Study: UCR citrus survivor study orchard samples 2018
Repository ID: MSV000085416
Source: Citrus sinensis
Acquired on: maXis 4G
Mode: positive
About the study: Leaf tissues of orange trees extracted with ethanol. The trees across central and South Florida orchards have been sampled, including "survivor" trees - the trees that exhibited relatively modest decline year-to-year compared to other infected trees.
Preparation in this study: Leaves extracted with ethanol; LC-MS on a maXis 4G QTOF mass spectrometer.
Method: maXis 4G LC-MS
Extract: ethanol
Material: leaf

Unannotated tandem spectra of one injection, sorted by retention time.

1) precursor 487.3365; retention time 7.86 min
m/z 487.3395:1.000 259.1013:0.212 229.0852:0.083 133.1048:0.078 213.0543:0.071 447.0896:0.070 469.3309:0.058 485.2893:0.055 485.3553:0.052 117.9989:0.051 260.0988:0.051 403.1428:0.050 288.9358:0.047 468.0146:0.047 485.4084:0.047 95.0844:0.046 454.0188:0.046 471.3523:0.046

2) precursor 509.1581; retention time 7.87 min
m/z 281.0793:1.000 507.3314:0.678 251.0705:0.416 299.0917:0.193 465.3315:0.181 269.0846:0.128 129.1002:0.085 282.0805:0.081 393.1996:0.074 143.0358:0.059 466.3426:0.053 141.0538:0.051 506.3268:0.051 171.0016:0.050 253.1094:0.050 321.0587:0.050 394.3085:0.049 393.6946:0.048

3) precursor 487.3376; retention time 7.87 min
m/z 487.3402:1.000 259.0952:0.201 260.1011:0.135 229.0472:0.089 485.2598:0.069 365.1486:0.068 471.3387:0.066 121.1032:0.065 358.1362:0.056 138.1355:0.055 401.1289:0.055 233.1856:0.051 265.1740:0.046 445.8091:0.046 472.3516:0.046 431.0894:0.045 124.0883:0.044 187.0334:0.042

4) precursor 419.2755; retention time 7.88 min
m/z 419.2786:1.000 389.0847:0.117 417.2555:0.090 200.9892:0.083 331.0834:0.078 207.1714:0.077 368.1850:0.077 281.0524:0.072 79.0541:0.070 145.0994:0.070 282.0731:0.070 399.3097:0.068 151.1477:0.065 248.0642:0.065 305.1403:0.063 309.0924:0.063 403.3145:0.063 144.0408:0.060

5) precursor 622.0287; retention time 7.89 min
m/z 622.0315:1.000 540.0082:0.123 351.9554:0.098 227.9216:0.096 591.2207:0.079 477.9872:0.070 133.0912:0.062 135.0427:0.058 210.0753:0.056 335.1237:0.055 210.0980:0.054 329.9492:0.054 331.9649:0.051 335.2456:0.051 446.2096:0.051 290.9092:0.049 228.9078:0.048 289.0560:0.048

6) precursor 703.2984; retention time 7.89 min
m/z 703.2933:1.000 497.2558:0.199 643.2846:0.179 424.2245:0.161 685.2923:0.154 585.2688:0.139 499.2673:0.130 626.2708:0.125 375.2547:0.116 584.2602:0.116 686.2816:0.107 408.1971:0.103 555.2446:0.095 611.2526:0.092 569.2346:0.091 239.1450:0.089 375.2244:0.089 454.1984:0.089

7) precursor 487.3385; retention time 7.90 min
m/z 259.0983:1.000 485.2890:0.600 487.3348:0.577 229.0854:0.290 485.3528:0.243 245.0939:0.235 485.7856:0.149 89.0367:0.146 205.1578:0.130 156.0334:0.122 449.0252:0.122 319.1515:0.119 84.9604:0.116 176.0678:0.116 484.2533:0.116 128.0650:0.113 340.1300:0.110 222.1661:0.108

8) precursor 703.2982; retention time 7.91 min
m/z 703.3019:1.000 685.2864:0.306 556.2678:0.161 409.2020:0.136 585.2741:0.128 584.2612:0.117 498.2585:0.095 555.2533:0.090 424.2247:0.088 686.3058:0.084 497.2615:0.082 639.2582:0.079 625.2697:0.078 510.2310:0.073 423.2227:0.071 570.2516:0.071 375.2537:0.067 551.2109:0.064

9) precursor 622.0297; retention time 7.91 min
m/z 622.0295:1.000 540.0054:0.182 363.2643:0.133 458.0196:0.091 152.9805:0.089 216.9027:0.088 393.9752:0.086 413.9716:0.086 228.9053:0.080 153.0594:0.078 248.9431:0.078 361.2392:0.076 323.0022:0.075 616.5675:0.075 249.9260:0.073 299.1404:0.073 249.1463:0.070 592.2554:0.070

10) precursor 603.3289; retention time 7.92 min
m/z 349.1385:1.000 345.2370:0.456 288.0868:0.240 600.3847:0.219 81.0316:0.186 346.2441:0.170 259.1021:0.165 243.1765:0.149 343.2239:0.149 125.0557:0.146 244.1776:0.128 155.0981:0.123 573.3622:0.121 313.1428:0.116 332.1199:0.114 600.3031:0.109 143.0656:0.107 254.1422:0.107

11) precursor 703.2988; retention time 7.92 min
m/z 703.2990:1.000 685.2807:0.197 686.2938:0.126 409.1966:0.062 527.2278:0.060 555.2574:0.059 585.2670:0.056 584.2562:0.053 556.2589:0.053 497.2540:0.052 424.2211:0.047 424.1560:0.046 498.2634:0.046 407.2062:0.045 375.2546:0.044 553.2159:0.043 99.0435:0.039 643.2786:0.039

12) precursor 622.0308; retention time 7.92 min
m/z 622.0325:1.000 540.0098:0.103 290.9317:0.094 289.9428:0.074 371.9622:0.070 393.9695:0.064 618.8930:0.058 233.0085:0.056 479.2004:0.056 239.0615:0.055 287.9494:0.053 393.2967:0.052 127.9886:0.050 618.3745:0.050 154.0418:0.049 237.0970:0.049 245.9417:0.049 269.9365:0.049

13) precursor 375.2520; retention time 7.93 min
m/z 375.2518:1.000 373.2336:0.059 229.0904:0.053 327.1248:0.038 333.1198:0.035 204.0540:0.033 179.0882:0.030 260.0827:0.030 348.1187:0.030 245.0312:0.029 225.2238:0.028 336.1857:0.028 95.0876:0.028 253.0773:0.028 306.1852:0.028 135.0055:0.027 307.2597:0.027 373.2704:0.027

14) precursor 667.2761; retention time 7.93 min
m/z 667.2818:1.000 664.4401:0.156 607.2593:0.148 589.2408:0.141 649.2729:0.139 350.1453:0.127 592.2520:0.127 345.2426:0.120 411.1169:0.112 652.2537:0.100 493.1899:0.099 608.2474:0.098 125.0572:0.094 621.2693:0.094 445.1663:0.092 436.1870:0.091 463.1791:0.091 346.2398:0.090

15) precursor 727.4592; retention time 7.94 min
m/z 727.4633:1.000 641.3495:0.108 725.4429:0.039 601.3365:0.035 80.9491:0.034 331.1771:0.034 479.2274:0.034 214.1178:0.032 349.1376:0.028 375.2013:0.027 641.1619:0.027 612.7560:0.026 109.1004:0.025 403.9894:0.024 347.1667:0.023 480.2510:0.023 489.1458:0.023 679.0959:0.022

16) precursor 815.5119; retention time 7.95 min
m/z 815.5134:1.000 729.4000:0.131 730.4032:0.060 811.5507:0.056 370.1314:0.029 419.2281:0.026 495.3366:0.026 582.6613:0.025 118.0948:0.023 545.0170:0.023 387.0744:0.022 467.9478:0.022 288.9324:0.021 312.8639:0.021 214.1240:0.020 353.2015:0.020 382.6940:0.019 491.1884:0.019

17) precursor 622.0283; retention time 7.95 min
m/z 622.0302:1.000 558.0433:0.150 540.0078:0.146 252.2712:0.089 237.1496:0.084 227.9293:0.079 269.9347:0.078 375.2450:0.075 186.9644:0.074 229.9227:0.073 473.1350:0.071 364.2602:0.066 619.4001:0.066 379.0234:0.065 289.9514:0.063 332.0613:0.063 278.0587:0.058 281.0787:0.054

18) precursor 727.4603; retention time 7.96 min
m/z 727.4612:1.000 641.3538:0.091 200.0989:0.033 199.0940:0.029 243.1182:0.029 375.1934:0.026 303.1448:0.025 463.2562:0.024 155.0679:0.020 642.3476:0.017 303.1898:0.016 259.1229:0.015 724.5098:0.015 598.0475:0.015 139.0794:0.014 335.1287:0.014 451.2436:0.014 618.3340:0.014

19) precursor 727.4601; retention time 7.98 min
m/z 727.4609:1.000 641.3481:0.137 642.3524:0.058 199.0945:0.030 230.0264:0.018 419.2217:0.016 643.3602:0.016 724.5135:0.015 375.1911:0.014 706.4825:0.013 708.4888:0.013 186.0877:0.013 347.1818:0.013 683.3975:0.012 703.9359:0.012 185.1094:0.011 136.0773:0.011 201.0723:0.011

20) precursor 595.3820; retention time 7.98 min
m/z 595.3809:1.000 509.2739:0.045 171.0624:0.018 303.1416:0.017 113.0951:0.016 155.0752:0.015 331.1720:0.013 165.0894:0.013 334.2304:0.013 243.1171:0.012 232.0928:0.011 593.2787:0.011 259.1198:0.011 340.2150:0.010 151.9782:0.010 568.2510:0.010 575.4000:0.010 269.0764:0.010

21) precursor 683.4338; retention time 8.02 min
m/z 683.4340:1.000 597.3204:0.064 598.3295:0.020 611.3394:0.019 243.1233:0.015 391.1935:0.013 155.0690:0.009 200.1023:0.009 271.1534:0.008 287.1472:0.007 463.2518:0.007 331.1676:0.007 435.2126:0.007 419.2216:0.007 558.2974:0.007 259.1156:0.006 214.1134:0.006 331.2263:0.006

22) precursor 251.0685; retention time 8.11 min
m/z 251.0704:1.000 225.9572:0.078 187.0879:0.071 233.0184:0.071 91.0506:0.069 229.0820:0.064 100.9894:0.057 138.0516:0.057 228.0044:0.055 235.2052:0.051 201.8397:0.048 229.9711:0.046 229.0371:0.044 248.9304:0.039

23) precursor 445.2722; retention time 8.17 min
m/z 183.0404:1.000 155.0101:0.280 443.3405:0.146 263.2434:0.120 375.2481:0.118 376.2548:0.071 81.0680:0.066 427.3152:0.059 133.0854:0.056 425.3427:0.055 202.1052:0.052 443.2260:0.050 121.1052:0.049 153.0892:0.048 310.1831:0.046 414.2071:0.045 273.1685:0.043 407.1991:0.043

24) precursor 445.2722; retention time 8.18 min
m/z 183.0422:1.000 155.0089:0.259 443.3358:0.178 263.2370:0.092 375.2531:0.090 98.9829:0.082 81.0700:0.051 177.1126:0.050 184.0446:0.050 443.2592:0.044 123.0812:0.042 197.1258:0.033 422.7027:0.032 429.3142:0.032 443.2049:0.031 335.1892:0.029 156.0124:0.028 214.2073:0.026

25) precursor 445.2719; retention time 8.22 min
m/z 183.0419:1.000 155.0109:0.364 443.3390:0.261 133.0877:0.218 443.2805:0.172 166.0905:0.149 199.1228:0.126 184.0486:0.105 117.0925:0.100 232.1298:0.089 151.0772:0.086 87.0441:0.085 359.2053:0.085 229.0853:0.078 89.0579:0.076 168.1089:0.076 177.1194:0.072 426.1484:0.072

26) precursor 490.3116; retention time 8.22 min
m/z 490.3112:1.000 487.2805:0.136 133.0849:0.134 487.3509:0.107 259.0948:0.080 166.0899:0.056 488.3726:0.043 229.0853:0.041 89.0593:0.040 377.2153:0.040 395.2277:0.039 487.8049:0.039 163.0404:0.034 260.0963:0.030 173.0783:0.029 148.9978:0.029 312.3035:0.029 488.3148:0.029

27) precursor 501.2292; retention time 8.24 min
m/z 501.2273:1.000 164.9635:0.356 238.9999:0.271 473.1964:0.264 182.9755:0.196 319.1948:0.162 136.9315:0.145 468.7972:0.145 259.0980:0.140 499.3546:0.137 474.2035:0.133 218.9906:0.108 483.2177:0.099 337.2047:0.096 118.9211:0.085 468.2878:0.080 445.2129:0.078 317.1844:0.074

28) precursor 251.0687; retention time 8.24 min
m/z 136.9305:1.000 251.0684:0.707 164.9634:0.547 154.9406:0.480 246.9962:0.426 182.9739:0.324 118.9207:0.289 200.9996:0.281 81.0734:0.258 172.9485:0.238 93.0713:0.184 249.1983:0.184 147.1230:0.176 120.0492:0.156 124.1231:0.156 213.0407:0.148 84.9610:0.145 192.9570:0.145

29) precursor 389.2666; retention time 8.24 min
m/z 371.2614:1.000 389.2694:0.785 331.0863:0.732 349.1384:0.525 372.2621:0.264 149.0234:0.236 299.0836:0.232 213.0540:0.215 328.0867:0.211 350.1514:0.211 387.3017:0.208 387.1714:0.204 371.3003:0.187 288.0603:0.183 331.2233:0.173 281.1167:0.162 374.1037:0.151 320.1252:0.144

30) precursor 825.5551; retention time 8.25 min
m/z 825.5543:1.000 821.6039:0.035 822.6081:0.017 89.0584:0.017 501.2366:0.016 804.5806:0.014 148.9978:0.013 337.2693:0.013 507.2435:0.011 363.3037:0.011 470.7017:0.008 823.4047:0.008 154.0273:0.007 286.0754:0.007 137.0626:0.007 301.2873:0.007 133.0877:0.006 485.2393:0.006
